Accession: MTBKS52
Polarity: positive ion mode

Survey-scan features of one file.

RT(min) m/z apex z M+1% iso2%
14.17 712.463 1.3e1 - - -
14.17 182.196 6.1e0 - - -
14.18 269.099 1.8e1 - - -
14.18 686.127 9.0e0 - - -
14.19 487.345 1.1e1 - - -
14.19 967.558 7.7e0 - - -
14.20 223.994 2.2e1 - - -
14.20 570.344 8.9e0 - - -
14.20 1024.480 8.1e0 - - -
14.21 965.544 3.7e1 - - -
14.21 449.264 3.3e1 - - -
14.21 542.195 2.5e1 - - -
14.21 1021.475 1.6e1 - - -
14.21 113.964 1.6e1 - - -
14.21 241.893 1.3e1 - - -
14.21 138.976 1.3e1 - - -
14.22 101.075 1.7e1 - - -
14.22 756.535 5.1e0 - - -
14.23 141.982 4.2e1 - - -
14.23 570.468 1.9e1 - - -
14.24 182.966 4.5e1 - - -
14.24 531.407 3.7e1 - - -
14.24 733.474 1.9e1 - - -
14.25 536.202 1.9e1 - - -
14.25 549.416 1.7e1 - - -
14.25 102.127 8.1e0 - - -
14.26 140.999 3.7e1 - - -
14.26 537.190 2.5e1 - - -
14.26 451.178 7.1e0 - - -
14.27 112.518 3.6e1 1 11 -
14.27 633.409 9.1e0 - - -
14.27 318.565 7.1e0 - - -
14.27 243.891 4.4e1 - - -
14.27 467.273 3.9e1 - - -
14.27 639.118 2.9e1 - - -
14.27 115.969 1.9e1 - - -
14.27 538.208 1.5e1 - - -
14.27 482.402 1.1e1 - - -
14.28 142.989 1.6e1 - - -
14.28 968.554 8.5e0 - - -
